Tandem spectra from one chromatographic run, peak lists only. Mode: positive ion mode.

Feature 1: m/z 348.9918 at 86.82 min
123.1014 : 771
195.1921 : 1041
209.1768 : 797
217.0746 : 1378
233.0885 : 852
247.2875 : 895
263.3167 : 1020
267.0199 : 1417
277.9788 : 1375
289.1272 : 2128
291.1626 : 1832
304.2024 : 762
307.2323 : 2520
313.3147 : 1703
321.3980 : 1247
330.3461 : 1187
331.2933 : 10000
332.2393 : 2488

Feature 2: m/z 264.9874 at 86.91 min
132.1384 : 158
133.1417 : 150
207.0030 : 161
207.9776 : 107
221.9929 : 884
222.9770 : 10000
223.9782 : 6934
224.9790 : 2983
247.9722 : 328
264.9870 : 6938

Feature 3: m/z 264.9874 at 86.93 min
132.1069 : 7017
133.0878 : 6973
134.0567 : 1126
165.1855 : 632
167.0193 : 665
177.1882 : 1398
181.0929 : 811
188.9796 : 622
193.1588 : 851
195.1775 : 671
205.1324 : 2273
206.1980 : 1204
207.1115 : 2512
220.2021 : 702
223.1684 : 884
237.2603 : 1578
246.1751 : 2100
247.2270 : 10000

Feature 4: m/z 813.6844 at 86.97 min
184.0110 : 10000
184.8050 : 317
511.6621 : 210
559.5794 : 283
560.6117 : 302
570.6481 : 366
627.7451 : 264
630.8420 : 331
689.7556 : 465
725.3525 : 235
728.5599 : 411
753.8883 : 809
754.8296 : 1763
755.7307 : 781
762.2750 : 221
795.8371 : 3669
796.7677 : 638
797.7070 : 224

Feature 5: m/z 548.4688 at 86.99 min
305.2618 : 1657
306.1760 : 779
387.4708 : 868
405.3072 : 742
418.2360 : 923
430.3003 : 856
461.3901 : 1089
463.3464 : 1347
471.3342 : 789
475.4346 : 9855
485.3088 : 1066
489.4434 : 2111
490.3171 : 2937
491.3768 : 913
530.4973 : 10000
531.5352 : 7485
532.5118 : 892
540.1013 : 3822

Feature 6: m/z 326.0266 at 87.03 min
181.1327 : 245
183.1895 : 227
200.0609 : 146
203.1663 : 184
224.1520 : 166
238.2661 : 177
251.1361 : 387
255.2501 : 182
265.9316 : 10000
266.9552 : 3572
268.0704 : 926
280.2293 : 194
283.1431 : 143
284.1357 : 310
291.2742 : 236
307.3503 : 1368
308.2325 : 2620
309.1881 : 1272

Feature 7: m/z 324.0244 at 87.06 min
179.0869 : 1311
196.1714 : 826
222.1724 : 1270
223.0281 : 1094
227.1466 : 777
239.0857 : 786
249.2078 : 744
261.1629 : 876
263.1972 : 947
264.1000 : 10000
264.9884 : 6694
265.9980 : 1871
281.1760 : 856
282.1300 : 1052
289.2460 : 1048
305.3266 : 4119
306.1647 : 6357
307.1165 : 2502

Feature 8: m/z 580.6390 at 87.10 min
353.4361 : 544
495.4545 : 804
520.4494 : 552
521.2639 : 647
545.5872 : 502
562.7415 : 10000
563.7253 : 6610

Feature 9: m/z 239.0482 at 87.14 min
88.9097 : 330
113.0973 : 334
123.0598 : 481
125.0679 : 400
132.9598 : 1865
151.1208 : 320
177.0784 : 535
178.0357 : 564
178.9762 : 10000
181.0731 : 847
182.1338 : 740
193.0949 : 838
195.1251 : 746
196.0714 : 1298
197.0216 : 2417
203.2021 : 619
221.1502 : 3582
222.1062 : 506

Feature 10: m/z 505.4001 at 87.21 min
379.3388 : 566
391.2068 : 1002
417.2318 : 602
421.1534 : 561
431.3813 : 685
443.6869 : 652
445.3617 : 2844
446.4086 : 707
447.3029 : 1486
448.3874 : 611
459.2367 : 720
461.3100 : 1460
463.4177 : 926
486.5585 : 523
487.4557 : 10000
488.3533 : 2311
489.3810 : 720
496.9340 : 1512

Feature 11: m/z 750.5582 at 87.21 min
114.1093 : 422
184.0732 : 10000
185.0770 : 2241
186.0774 : 605
243.2854 : 429
333.7211 : 417
626.5806 : 1405
669.0582 : 540
690.4893 : 421

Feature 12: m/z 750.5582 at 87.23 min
184.0283 : 3181
361.3537 : 1100
364.3497 : 4878
365.3894 : 1383
368.2007 : 1339
390.4532 : 10000
445.9871 : 1368
609.7266 : 3140
626.7239 : 8359
663.5614 : 1066
665.4838 : 1661
690.6989 : 1410
693.4203 : 2415
707.5659 : 1752
715.7116 : 2074
731.7425 : 1649
732.7540 : 7178
733.6577 : 1781

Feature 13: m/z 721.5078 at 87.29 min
184.1404 : 7275
353.4101 : 3553
565.2594 : 3276
577.5979 : 3165
579.4075 : 2252
580.7540 : 3251
595.4863 : 6447
597.5630 : 6385
598.5010 : 3618
633.5328 : 4365
636.3253 : 4818
639.8699 : 2785
661.5800 : 4309
662.3947 : 3134
663.4141 : 2215
685.8868 : 3872
703.7659 : 10000
704.6599 : 2466

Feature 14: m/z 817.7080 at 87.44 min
183.9504 : 10000
185.0079 : 2096
185.9510 : 890
221.1317 : 159
280.0052 : 145
505.4367 : 145
511.4322 : 184
581.6566 : 149
658.4144 : 126
686.4823 : 218
693.5565 : 194
730.9247 : 132
757.6436 : 386
758.7879 : 328
759.5569 : 146
770.5839 : 226
774.6476 : 185
799.7193 : 3711

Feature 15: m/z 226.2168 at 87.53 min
72.0530 : 846
86.0971 : 4473
122.9967 : 768
136.0927 : 532
141.1252 : 736
153.1040 : 638
166.0791 : 10000
167.1390 : 2429
179.9954 : 1761
181.0393 : 917
182.0808 : 1412
184.0756 : 641
185.0849 : 1116
192.9146 : 856
198.0495 : 773
203.0609 : 612
208.1124 : 8325
209.1557 : 892

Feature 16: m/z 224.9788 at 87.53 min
138.0005 : 256
162.0000 : 120
164.9222 : 56
166.9574 : 1198
166.9781 : 53
179.0271 : 363
180.0108 : 56
183.1130 : 155
184.9682 : 68
196.9660 : 133
197.0368 : 79
224.9790 : 10000

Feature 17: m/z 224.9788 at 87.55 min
95.0573 : 327
150.1627 : 326
153.1376 : 294
161.8504 : 381
165.1231 : 2666
166.1625 : 1388
167.0695 : 1242
169.1520 : 483
179.0556 : 8350
181.1353 : 778
182.0082 : 562
183.1164 : 3948
183.9445 : 1203
197.1921 : 1119
206.2095 : 375
207.1682 : 10000
208.1024 : 1376
208.7958 : 312

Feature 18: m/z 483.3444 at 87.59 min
223.0821 : 751
227.1460 : 750
329.2543 : 1115
331.2847 : 919
353.2707 : 791
381.3589 : 850
398.1529 : 888
422.3789 : 789
423.3484 : 2815
424.2521 : 1429
425.2632 : 3118
439.3726 : 872
441.8892 : 1432
447.5204 : 842
451.4694 : 1041
465.2950 : 10000
466.4445 : 6894
475.3459 : 2523

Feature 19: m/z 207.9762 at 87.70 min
129.1723 : 82
137.8472 : 108
141.8597 : 86
148.1123 : 102
166.0864 : 299
190.1226 : 192
190.1590 : 204
207.9763 : 10000

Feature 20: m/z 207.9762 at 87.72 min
80.9773 : 1014
87.0042 : 1968
98.0336 : 3374
109.0387 : 3533
122.0877 : 2279
147.9890 : 5874
148.9682 : 1322
150.1216 : 3765
151.0181 : 1573
152.1627 : 1132
162.1737 : 3950
163.1301 : 500
165.1686 : 1628
166.1186 : 1555
166.9030 : 2559
180.1388 : 10000
190.1664 : 5732

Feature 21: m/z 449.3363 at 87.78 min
85.0634 : 1246
141.0616 : 4321
142.1431 : 3286
143.1388 : 1089
179.1259 : 1074
289.2163 : 2395
290.1994 : 3755
291.1918 : 4829
308.2547 : 2109
309.2568 : 2603
347.3017 : 1075
349.3327 : 981
389.1607 : 3342
390.0587 : 953
391.2306 : 3584
431.3455 : 10000
432.3969 : 975
433.2842 : 2004

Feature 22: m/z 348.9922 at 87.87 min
71.0806 : 803
165.1465 : 1092
195.1402 : 1128
246.1779 : 828
247.1711 : 710
263.2170 : 1556
265.1781 : 685
267.3344 : 762
275.2085 : 687
285.0366 : 1343
289.2421 : 2458
291.0081 : 2963
293.2255 : 936
306.1926 : 1429
307.2758 : 715
330.3615 : 853
331.2722 : 10000
332.2556 : 1396

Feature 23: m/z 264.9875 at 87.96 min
132.1386 : 154
133.1416 : 162
181.0242 : 102
206.9751 : 118
207.0033 : 199
207.9745 : 114
221.9930 : 943
222.9770 : 10000
223.9783 : 6938
224.9790 : 2966
247.9727 : 385
264.9871 : 7388

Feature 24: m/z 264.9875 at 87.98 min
132.0318 : 5190
133.1140 : 6904
134.1266 : 1898
181.0996 : 719
191.2249 : 623
193.1917 : 807
195.1808 : 886
201.2127 : 726
205.1379 : 1211
206.1540 : 1475
207.1432 : 1068
209.1031 : 637
219.2498 : 1442
220.0706 : 669
221.1667 : 725
223.0699 : 775
229.2531 : 882
247.2107 : 10000

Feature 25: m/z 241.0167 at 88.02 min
87.0417 : 188
139.1645 : 253
155.0533 : 288
167.1233 : 251
169.1742 : 410
177.2065 : 244
180.9978 : 10000
181.9236 : 6929
183.1179 : 785
185.1516 : 457
195.1966 : 418
197.0634 : 264
199.1271 : 1089
200.0219 : 495
209.1701 : 189
213.1874 : 217
223.1039 : 5625
224.1011 : 852

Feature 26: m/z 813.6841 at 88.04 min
183.9959 : 10000
537.8005 : 211
558.6772 : 275
571.6286 : 500
630.6423 : 367
631.6944 : 306
725.6183 : 327
728.6581 : 664
729.4690 : 239
752.7954 : 217
753.7701 : 602
754.7423 : 2163
755.8109 : 1178
756.8817 : 313
768.6801 : 215
795.7151 : 3674
796.7870 : 1099
805.8411 : 211

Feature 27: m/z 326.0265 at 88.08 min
175.0998 : 216
179.8831 : 343
182.1085 : 321
196.1185 : 280
200.0027 : 255
226.0612 : 244
239.2523 : 210
264.2307 : 269
265.0641 : 401
266.0452 : 10000
267.0648 : 3303
268.1784 : 620
269.3049 : 208
283.3409 : 233
284.2566 : 524
308.3486 : 2015
309.2854 : 1218
309.9414 : 322

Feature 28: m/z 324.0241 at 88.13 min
171.1738 : 894
173.9163 : 923
179.0878 : 1857
181.0935 : 723
210.1661 : 558
212.0417 : 636
240.2357 : 528
263.1302 : 1121
264.0985 : 10000
265.0669 : 7002
266.0787 : 1631
268.2264 : 1110
271.2292 : 838
278.3130 : 1515
296.3322 : 686
305.3455 : 1632
306.3143 : 4458
307.2425 : 2632

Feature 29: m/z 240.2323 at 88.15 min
86.0579 : 2430
87.0572 : 326
100.1052 : 772
139.0035 : 282
179.0535 : 709
180.0676 : 3511
181.0170 : 10000
181.9937 : 8701
184.1437 : 624
196.2038 : 1429
198.1580 : 270
199.0203 : 1055
199.9486 : 923
205.1548 : 327
212.1664 : 265
213.0291 : 339
222.2417 : 3479
223.1567 : 2255

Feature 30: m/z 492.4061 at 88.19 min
205.2309 : 923
264.1839 : 730
270.2184 : 3545
379.1370 : 810
403.4053 : 1168
407.2633 : 1429
408.2101 : 884
411.3074 : 891
418.3514 : 682
431.0846 : 898
432.3336 : 3421
446.8182 : 2364
447.4308 : 3756
448.4007 : 866
462.8307 : 1000
474.5493 : 10000
475.4750 : 6483
483.9980 : 2139

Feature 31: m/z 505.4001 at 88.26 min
263.1753 : 817
329.1989 : 685
330.9776 : 1122
333.3592 : 913
377.8713 : 713
417.3409 : 826
420.1021 : 1156
429.3440 : 587
445.2972 : 3208
446.0739 : 1292
447.1101 : 2971
459.2595 : 590
461.3353 : 645
469.5425 : 887
473.5734 : 565
487.4390 : 10000
488.3319 : 2930
496.8057 : 2386

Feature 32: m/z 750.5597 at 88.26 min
97.8862 : 610
161.9391 : 572
184.0735 : 10000
185.0770 : 2335
186.0770 : 1036
242.7912 : 469
263.8983 : 513
361.2681 : 745
445.1615 : 551
545.0313 : 507
598.7229 : 476
626.5889 : 1351
670.8129 : 586

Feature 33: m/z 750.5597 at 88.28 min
184.0827 : 2217
292.1789 : 777
361.2861 : 1863
364.3466 : 2571
387.4530 : 1350
390.4047 : 2952
403.4738 : 753
563.7151 : 764
592.4399 : 844
609.6654 : 1173
626.7601 : 10000
663.5828 : 997
690.6883 : 2059
691.5435 : 837
706.4892 : 768
732.3517 : 3286
733.1525 : 1072
733.7800 : 846

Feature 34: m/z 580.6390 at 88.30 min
324.3906 : 2305
443.4484 : 474
495.2506 : 463
521.1893 : 961
522.4634 : 638
523.4521 : 541
562.7271 : 10000
563.7186 : 7088

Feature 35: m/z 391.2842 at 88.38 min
71.0415 : 1171
113.0378 : 3015
148.9411 : 10000
166.9658 : 2012
261.0582 : 1841
279.1150 : 9971
331.3826 : 132
333.1720 : 101
373.3737 : 403
374.4222 : 106

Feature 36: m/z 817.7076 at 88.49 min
183.9740 : 10000
184.9885 : 2095
185.9822 : 656
511.0698 : 174
617.5171 : 255
676.6705 : 199
686.7097 : 351
729.6229 : 210
756.6700 : 168
757.7545 : 562
758.6425 : 1138
759.7612 : 345
773.8978 : 180
781.8002 : 193
783.0336 : 168
799.7859 : 3838
800.6651 : 1091
801.6863 : 151

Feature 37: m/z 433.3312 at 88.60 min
98.9840 : 10000
143.9717 : 475
149.0235 : 3347
179.0292 : 525
196.1992 : 453
208.9527 : 1305
210.9499 : 1593
237.2732 : 329
249.1990 : 385
261.8958 : 367
272.7723 : 367
303.7770 : 315
314.7737 : 356
325.8171 : 376
353.7821 : 413
400.2054 : 380
409.3275 : 365

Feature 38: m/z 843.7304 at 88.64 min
183.9953 : 10000
184.9004 : 584
315.3362 : 273
587.7208 : 294
599.7057 : 271
606.6271 : 253
621.8563 : 192
670.8985 : 222
688.4900 : 224
770.0758 : 330
781.9454 : 183
783.7075 : 402
784.7614 : 603
785.6725 : 388
801.1835 : 343
802.8510 : 291
825.8328 : 4363
826.6798 : 796

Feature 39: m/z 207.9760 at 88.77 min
100.8826 : 86
111.1457 : 88
143.0711 : 83
166.0854 : 228
166.1575 : 128
172.0202 : 83
190.1229 : 121
190.1593 : 205
207.9762 : 10000

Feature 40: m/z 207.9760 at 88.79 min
101.1010 : 597
112.0302 : 1059
123.0229 : 1010
130.0441 : 1029
134.0298 : 2035
136.9706 : 1525
149.1571 : 1331
150.1348 : 627
151.9714 : 2216
164.9066 : 1440
166.0264 : 4651
166.9356 : 3203
180.1152 : 2117
190.1007 : 10000
191.0370 : 1398
192.9632 : 4277

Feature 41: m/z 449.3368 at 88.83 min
99.0778 : 791
141.0408 : 2993
142.0714 : 3340
179.0677 : 1063
290.1803 : 3120
291.2273 : 6592
308.2820 : 1129
309.3289 : 2041
364.2445 : 699
365.1917 : 939
389.3880 : 2532
391.3489 : 2307
403.3293 : 1733
406.1712 : 900
413.2713 : 828
431.4104 : 10000
432.4736 : 1350
440.4798 : 710

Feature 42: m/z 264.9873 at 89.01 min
133.1424 : 101
205.9733 : 111
207.0033 : 190
221.9929 : 834
222.9769 : 10000
223.9782 : 7207
224.9789 : 2844
247.9726 : 268
264.9870 : 7407

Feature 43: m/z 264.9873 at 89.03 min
97.0346 : 437
120.9825 : 453
132.1609 : 5264
133.1134 : 4902
137.0879 : 438
149.1035 : 536
177.1700 : 1611
191.1488 : 1068
195.0662 : 897
201.2190 : 870
205.1418 : 1934
207.0903 : 669
209.1162 : 702
221.1869 : 518
222.1120 : 538
223.1436 : 850
237.2007 : 994
247.2362 : 10000

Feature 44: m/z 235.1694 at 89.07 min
118.0431 : 10000
118.8497 : 112
121.0890 : 127
123.0666 : 153
151.1375 : 133
152.9280 : 113
175.0438 : 305
176.9739 : 280
179.1313 : 534
189.1874 : 163
192.1053 : 120
193.0214 : 2050
207.1478 : 311
217.1952 : 1276
218.0897 : 190

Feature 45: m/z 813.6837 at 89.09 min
183.9698 : 10000
483.2688 : 256
529.5646 : 214
535.5685 : 219
571.4937 : 190
585.6237 : 355
615.4064 : 181
697.5482 : 216
700.5907 : 243
728.6801 : 254
729.6727 : 389
753.7469 : 1199
754.7805 : 1476
755.5945 : 547
760.1841 : 188
764.0794 : 255
795.7364 : 3152
796.7944 : 685

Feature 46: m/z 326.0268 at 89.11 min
222.9941 : 344
223.9778 : 586
224.9788 : 3330
248.9726 : 162
265.0040 : 114
266.0053 : 4255
266.9893 : 10000

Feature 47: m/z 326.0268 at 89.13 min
113.0856 : 271
140.1224 : 281
181.9985 : 546
222.1246 : 266
225.1998 : 339
226.2693 : 260
252.2067 : 277
254.0985 : 315
265.9565 : 10000
267.0974 : 3037
268.1845 : 321
280.3345 : 457
284.2560 : 825
290.2561 : 225
291.3322 : 803
307.3676 : 626
308.3110 : 4087
309.2936 : 950

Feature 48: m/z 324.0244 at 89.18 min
138.9992 : 692
168.1818 : 400
176.1894 : 615
179.0847 : 1829
180.1441 : 1715
250.2572 : 429
252.2497 : 465
257.1671 : 466
261.1801 : 631
263.9418 : 10000
265.0632 : 5635
266.0414 : 1172
278.2224 : 739
282.9955 : 399
296.1698 : 587
305.2440 : 2281
306.2965 : 5820
307.2761 : 1489

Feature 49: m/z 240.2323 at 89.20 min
100.0893 : 1221
111.0883 : 533
134.0940 : 457
137.1279 : 450
167.9764 : 448
169.1420 : 581
179.0331 : 895
180.1297 : 5005
181.0845 : 10000
181.9332 : 5220
197.1347 : 543
198.1340 : 436
198.9830 : 435
204.2625 : 482
205.1085 : 866
208.1853 : 452
222.1752 : 3972
223.1288 : 1641

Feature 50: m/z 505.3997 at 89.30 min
394.1342 : 2154
401.4167 : 2150
403.4515 : 1834
420.2042 : 5261
421.2026 : 1863
423.1851 : 2050
429.5122 : 3289
431.4814 : 1743
443.5107 : 1853
444.4517 : 3075
445.3386 : 5831
447.4031 : 7655
459.4707 : 2776
461.3347 : 2251
463.3803 : 1964
469.5239 : 4835
488.5786 : 10000
497.3197 : 6856

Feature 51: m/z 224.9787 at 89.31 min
138.0004 : 224
162.0005 : 146
166.9573 : 1218
179.0269 : 373
183.1124 : 144
184.9676 : 67
196.9662 : 158
224.9789 : 10000

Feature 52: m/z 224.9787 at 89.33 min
95.0522 : 395
97.1281 : 687
125.1318 : 295
137.1828 : 685
161.1588 : 243
164.0643 : 543
165.1125 : 1927
166.1407 : 816
179.0662 : 6958
181.1561 : 335
182.1505 : 647
183.1039 : 2971
184.0429 : 1740
189.1637 : 436
197.1871 : 1086
207.1243 : 10000
208.1022 : 430
210.1870 : 242

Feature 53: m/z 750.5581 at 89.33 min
155.0430 : 502
184.0733 : 10000
185.0769 : 2595
186.0772 : 793
220.9837 : 481
295.9736 : 504
387.2813 : 651
626.5801 : 1393
627.5754 : 531
713.2842 : 515

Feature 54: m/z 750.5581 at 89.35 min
184.0396 : 3521
186.0390 : 2008
361.3162 : 927
364.3867 : 4065
387.4667 : 1054
390.4261 : 3613
495.4304 : 1392
507.6927 : 1044
609.8090 : 1042
626.7478 : 10000
627.7220 : 2017
665.5031 : 1934
668.4716 : 1108
690.8953 : 1552
693.3555 : 3210
707.9848 : 1454
732.4940 : 7866
733.6367 : 2771

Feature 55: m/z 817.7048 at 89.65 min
183.9530 : 10000
185.0161 : 2278
186.0312 : 1018
371.2067 : 298
548.3088 : 285
575.6395 : 357
589.5299 : 194
686.5970 : 374
693.8808 : 204
703.3588 : 190
732.6529 : 305
743.6234 : 674
755.7883 : 284
757.7586 : 796
759.0164 : 728
775.3394 : 225
799.7478 : 3650
800.7879 : 514

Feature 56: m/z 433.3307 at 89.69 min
85.0991 : 4353
127.0913 : 6851
141.1283 : 8208
210.8546 : 1377
275.1607 : 9863
289.2029 : 7407
293.2028 : 5029
307.2369 : 2864
321.0070 : 8311
321.9295 : 1572
322.9678 : 8848
349.0940 : 1440
373.1825 : 4053
375.2240 : 4612
391.1443 : 1295
397.4371 : 1360
415.2823 : 10000
416.1782 : 7598

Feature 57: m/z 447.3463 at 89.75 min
85.0379 : 1980
99.0563 : 1666
141.0486 : 7549
148.9521 : 526
167.0085 : 179
287.0701 : 142
289.0564 : 10000
307.1725 : 3384
387.1977 : 145
389.2220 : 134
429.3760 : 397
430.2422 : 117
431.2041 : 423

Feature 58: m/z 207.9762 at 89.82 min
116.8509 : 102
148.1140 : 97
166.0868 : 216
195.9062 : 94
207.9761 : 10000

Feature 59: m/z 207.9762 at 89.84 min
100.0700 : 1992
122.1528 : 1534
138.1768 : 613
147.9734 : 883
152.1263 : 2025
166.0581 : 10000
166.9464 : 2952
180.0919 : 4812
191.1681 : 2932

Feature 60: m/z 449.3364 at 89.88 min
136.9981 : 830
141.0215 : 2717
142.0611 : 1897
148.9827 : 580
179.0665 : 631
237.0772 : 1074
289.2934 : 2067
290.2069 : 3154
291.1016 : 3022
309.2545 : 1489
363.8997 : 849
389.2032 : 3518
391.1949 : 1060
407.2108 : 557
421.7531 : 545
431.3435 : 10000
432.3533 : 1909
433.2145 : 1212

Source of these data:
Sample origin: Homo sapiens
MS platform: LTQ Orbitrap Velos
Sample: method: lipidomics LC-MS/MS, positive mode, HSS T3, LTQ Orbitrap Velos; time: 0 h; treatment: icMERS-CoV infection; material: primary lung fibroblasts
Project: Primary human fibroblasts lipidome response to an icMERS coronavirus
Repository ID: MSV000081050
